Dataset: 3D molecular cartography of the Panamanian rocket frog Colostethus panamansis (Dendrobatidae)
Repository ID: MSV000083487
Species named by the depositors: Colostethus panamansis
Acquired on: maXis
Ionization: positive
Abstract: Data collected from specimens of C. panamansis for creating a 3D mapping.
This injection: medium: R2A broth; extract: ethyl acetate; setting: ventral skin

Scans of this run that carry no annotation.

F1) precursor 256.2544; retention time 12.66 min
- STRONG: 212.1278, 210.1105, 109.1080, 102.0897
- MEDIUM: 243.2052, 225.1518, 216.1182, 216.0665, 197.1017, 195.1667, 187.1217, 164.1108, 155.0668, 145.0839, 143.1227, 142.0838, 137.0826, 130.1199, 127.0782, 108.0807, 98.1054, 97.1020

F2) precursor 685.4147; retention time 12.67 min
- STRONG: 683.6595, 683.2825, 682.2861, 667.3629, 665.4822, 665.4453, 608.4197, 608.3796, 595.4394, 567.1748, 557.2999, 553.3442, 552.3312, 497.2721, 496.2677, 395.1558, 385.1912, 379.0981, 313.0432, 282.2798, 268.8554, 223.0654, 211.0970, 167.0534, 147.0083, 137.0914, 127.0751, 109.1028

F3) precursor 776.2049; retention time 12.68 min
- STRONG: 429.0888, 371.0943, 359.0304, 356.0729, 355.0672, 299.0609, 223.0639
- MEDIUM: 504.1139, 445.1325, 432.0873, 430.0855, 415.0282, 373.0856, 372.0985, 360.0292, 358.0652, 357.0644, 345.0251, 341.0179, 300.0595, 297.0742, 285.0068, 281.0503, 266.9980, 227.0193, 226.0419, 225.0425, 224.0607

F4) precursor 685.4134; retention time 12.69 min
- STRONG: 682.2844, 665.4537, 609.3972, 554.3704, 553.3354, 552.3397, 507.1195, 496.2675, 440.2126, 235.0151, 226.0447, 212.0393, 207.0636, 113.0618
- MEDIUM: 503.2593, 496.4416, 410.0768, 305.0447, 295.1454, 295.0414, 248.0350, 223.0473, 222.1296, 219.0362, 196.8569, 180.1121, 169.0800, 123.1180

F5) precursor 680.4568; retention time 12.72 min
- STRONG: 607.3892, 552.3333, 551.3282, 496.2643, 495.2653
- MEDIUM: 665.4572, 664.4546, 663.4522, 609.3943, 608.3953, 553.3334, 497.2673, 440.2041, 439.1985, 383.1376
- WEAK: 677.4998, 677.4543, 677.4164, 665.5112, 560.5154, 499.1925, 495.3560, 461.2498, 370.3008, 310.3109, 292.0507, 241.0002, 203.1012

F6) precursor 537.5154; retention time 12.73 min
- STRONG: 282.2781
- MEDIUM: 299.3037, 283.2802, 281.2931, 254.2480
- WEAK: 535.3907, 535.3593, 499.2708, 490.3397, 462.2713, 359.0369, 328.3338, 321.2372, 310.3082, 300.3080, 299.0562, 282.3247, 275.1679, 267.1162, 255.0278, 253.1034, 249.1808, 249.1103, 182.0802, 144.9868, 139.0697, 135.0415, 111.0086

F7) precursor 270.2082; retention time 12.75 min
- STRONG: 225.1583, 168.0999
- MEDIUM: 226.1538, 224.1265, 207.1505, 179.1168, 169.1080, 169.0861, 167.1165, 140.1053, 126.0903, 98.0604
- WEAK: 227.1659, 227.1481, 223.1427, 204.1944, 173.1661, 166.1151, 166.0835, 155.1292, 150.0895, 140.0687, 139.0931, 124.1132, 121.0634, 111.0774, 105.0709, 96.0787

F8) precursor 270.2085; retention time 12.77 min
- STRONG: 225.1598, 207.1487, 168.1017
- MEDIUM: 226.1481, 169.0887, 167.1192, 150.0890, 140.1111, 126.0899, 122.0953, 98.0552
- WEAK: 243.0923, 227.1413, 225.1178, 215.1911, 208.1559, 195.1122, 180.1353, 179.1249, 167.0706, 165.0959, 153.1006, 141.1094, 133.1025, 123.1368, 123.1027, 113.0785, 95.0920

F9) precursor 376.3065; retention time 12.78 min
- STRONG: 346.2080, 334.2318, 318.1625, 306.1364, 300.0662, 292.1620, 289.2151, 280.1629, 257.0817, 233.0776, 231.0118, 227.1229, 215.1682, 203.0966, 195.1008, 185.1277, 184.1295, 131.0837, 118.9697, 97.1020

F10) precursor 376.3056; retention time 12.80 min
- STRONG: 373.3604, 359.3033, 349.1830, 329.1342, 312.1027, 298.0359, 297.1027, 282.2178, 281.1039, 268.1547, 251.1238, 237.1114, 227.1807, 211.0194, 199.1621, 195.0412, 193.1395, 185.1320, 165.0463, 121.0859, 113.0599, 109.0651, 99.0803, 96.0931

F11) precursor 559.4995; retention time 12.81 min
- STRONG: 557.4991, 557.4169, 557.2902, 519.2944, 499.3443, 488.3822, 474.3587, 472.3508, 456.2050, 454.3297, 447.1686, 349.1790, 347.2639, 345.1677, 325.0324, 284.0698, 250.1225, 237.1162, 236.1404, 229.0020, 223.1692, 206.0510, 205.0812, 195.1004, 180.0432, 173.0747, 161.0843, 136.0626

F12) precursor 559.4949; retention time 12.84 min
- STRONG: 557.4794, 557.3746, 518.2825, 515.3578, 515.1895, 499.3797, 487.3797, 458.2355, 457.1245, 417.3036, 373.0779, 361.0272, 353.1588, 351.2576, 325.1506, 313.1844, 310.1823, 299.1744, 295.0817, 249.2190, 249.0990, 225.0491, 223.0635, 219.1375, 173.0802, 152.0754, 137.0719, 136.0583

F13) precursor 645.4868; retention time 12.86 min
- STRONG: 588.5496, 587.5508
- MEDIUM: 643.4647, 589.5507, 311.1495
- WEAK: 643.5660, 642.0659, 628.7567, 589.5129, 482.5201, 473.4023, 461.3562, 400.2364, 334.0933, 323.1468, 318.1881, 287.0175, 275.1915, 263.1284, 255.1746, 223.1334, 219.0194, 206.1275, 181.0641, 165.0494, 137.0567, 131.0341, 97.0719

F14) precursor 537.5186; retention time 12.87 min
- STRONG: 282.2786
- MEDIUM: 310.3121, 300.3083, 299.3042, 283.2849, 281.2932, 254.2460
- WEAK: 496.2176, 461.2547, 453.2602, 397.1137, 381.2899, 349.2391, 330.2464, 311.3228, 309.1276, 299.1950, 283.0292, 267.2696, 260.0574, 225.0599, 223.0929, 223.0597, 183.0016, 173.0927, 173.0185, 150.1000, 147.0578

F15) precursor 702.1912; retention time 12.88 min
- STRONG: 359.0278, 355.0695, 299.0614, 285.0099, 223.0639
- MEDIUM: 430.0865, 429.0887, 373.0796, 372.1035, 371.1021, 361.0253, 360.0264, 357.0660, 356.0705, 341.0163, 303.0199, 301.0601, 300.0623, 297.0804, 286.0114, 281.0497, 266.9976, 226.0415, 225.0424, 224.0627, 167.0552
- WEAK: 445.1219, 268.9793

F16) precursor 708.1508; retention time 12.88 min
- STRONG: 432.0908, 374.1028, 373.0957, 372.0943, 371.0989, 362.0299, 361.0279, 358.0691, 357.0684, 356.0701, 355.0719, 301.0631, 223.0636
- MEDIUM: 447.1215, 433.0807, 431.0887, 430.0913, 429.0853, 375.0827, 360.0274, 359.0616, 359.0295, 302.0591, 300.0638, 299.0751, 297.0818, 225.0587, 224.0623

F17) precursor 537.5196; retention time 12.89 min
- STRONG: 282.2787
- MEDIUM: 486.3187, 403.2693, 363.2411, 299.3064, 284.2886, 283.2805, 281.2894, 255.2595, 195.1039, 193.0863
- WEAK: 535.5959, 473.3809, 461.2667, 445.3665, 423.1272, 321.1269, 310.3194, 309.3274, 301.0531, 295.1544, 285.0455, 283.0338, 252.1616, 193.0689, 153.0518, 137.0573, 135.1171

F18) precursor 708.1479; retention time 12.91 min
- STRONG: 362.0227, 361.0235, 360.0271, 359.0261, 358.0706, 357.0675, 356.0708, 355.0685, 301.0593, 300.0634, 299.0632, 287.0065, 225.0561, 223.0625, 167.0560
- MEDIUM: 432.0835, 431.0860, 430.0880, 373.0957, 363.0215, 359.0682, 344.0149, 303.0179, 286.0074, 285.0100, 227.0386, 226.0427, 224.0638

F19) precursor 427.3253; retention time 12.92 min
- STRONG: 424.1244, 384.2377, 382.2427, 335.1316, 323.1599, 311.1282, 305.1826, 303.2507, 298.1680, 297.2541, 295.1489, 282.2827, 282.2259, 239.1240, 237.1127, 236.9897, 216.1200, 213.1099, 187.1917, 181.0527, 175.0155, 173.0781, 166.1271, 163.1425, 141.0546, 137.1310, 125.0221, 107.0860

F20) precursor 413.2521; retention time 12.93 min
- STRONG: 301.1394
- MEDIUM: 411.2210, 354.0320, 320.1494, 302.1456, 291.1723, 252.1169, 209.0802, 189.0138, 171.0036, 152.1156
- WEAK: 369.1479, 368.1985, 349.3356, 347.1402, 299.1249, 295.1451, 255.1249, 249.0225, 245.1207, 240.1340, 226.0950, 211.0941, 207.0326, 205.1164, 165.0602, 145.0982, 102.1249

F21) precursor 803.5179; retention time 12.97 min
- STRONG: 413.2644
- MEDIUM: 414.2691, 301.1389
- WEAK: 431.2747, 415.2736, 189.0177

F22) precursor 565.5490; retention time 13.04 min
- STRONG: 310.3094, 282.2780
- MEDIUM: 327.3372, 311.3123, 309.3272, 299.3041, 283.2826, 281.2953
- WEAK: 328.3356, 312.3164, 300.3104

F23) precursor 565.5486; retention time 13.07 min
- STRONG: 310.3100, 282.2784
- MEDIUM: 327.3365, 311.3114, 309.3235, 299.3037, 283.2812, 281.2938
- WEAK: 328.3382, 312.3175, 300.3101, 173.0739

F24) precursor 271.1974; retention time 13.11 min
- STRONG: 225.1594
- MEDIUM: 226.1473, 207.1496, 169.0851, 168.1004, 167.1162, 140.1065, 126.0914, 112.0771, 98.0613
- WEAK: 230.1395, 227.1755, 226.0911, 224.1218, 208.1559, 196.1432, 179.1152, 159.0602, 141.0901, 138.0939, 132.0816, 127.0912, 108.0820

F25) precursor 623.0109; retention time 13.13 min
- STRONG: 540.0024, 455.9849
- MEDIUM: 620.3531, 587.3852, 558.0068, 542.0110, 541.0112, 477.9968, 477.9388, 475.9873, 456.3593, 415.9685, 413.9733, 395.9643, 393.9668, 349.9646, 337.1613, 331.9566, 327.3318, 291.9297, 290.0143, 289.9406, 288.9335, 283.2135, 282.2225, 237.1147, 230.1231, 204.9734

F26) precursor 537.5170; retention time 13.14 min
- STRONG: 282.2788
- MEDIUM: 299.3022, 283.2832, 281.2927
- WEAK: 537.5208, 471.1822, 435.2211, 366.2680, 355.1493, 341.1086, 334.9839, 334.1991, 310.1214, 300.2959, 283.0260, 277.1446, 254.2482, 237.1042, 215.1424, 215.0330, 209.0761, 179.0756, 169.1573, 151.1457, 132.9987, 121.0649, 111.0471, 102.1248

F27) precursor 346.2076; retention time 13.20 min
- STRONG: 264.1395
- MEDIUM: 265.1495
- WEAK: 287.1967, 281.1077, 266.1348, 264.2021, 248.1133, 230.0419, 229.1093, 229.0479, 223.1316, 221.1602, 195.0637, 173.0043, 164.1017, 149.0988, 134.9903, 95.0908

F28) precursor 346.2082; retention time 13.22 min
- STRONG: 265.1418, 264.1426
- MEDIUM: 298.1714, 290.0742, 289.1615, 284.1474, 282.1538, 273.1439, 266.1479, 255.1192, 199.0652, 119.0825
- WEAK: 288.1851, 279.1933, 278.1435, 265.0808, 249.1046, 135.0793

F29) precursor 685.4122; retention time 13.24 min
- STRONG: 683.5198, 683.1567, 682.5395, 620.4106, 609.5235, 603.3538, 561.0793, 559.8605, 501.8185, 418.9874, 383.1379, 365.0805, 359.0308, 356.0799, 355.0675, 311.2993, 306.1711, 282.2773, 269.2439, 239.0970, 227.1992, 223.0704, 219.0961, 198.8656, 193.0822, 179.0715, 161.1325, 111.1198

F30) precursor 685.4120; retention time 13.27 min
- STRONG: 227.1996
- MEDIUM: 683.5516, 683.4059, 682.7829, 665.4586, 651.5047, 625.4990, 609.4194, 496.2558, 482.3142, 447.0939, 433.1771, 367.1724, 359.1929, 359.0206, 299.2985, 295.1534, 237.1093, 228.2001, 217.0483, 214.1110, 205.1246, 193.1938, 183.0606, 151.0394, 141.0725, 133.0820, 133.0521
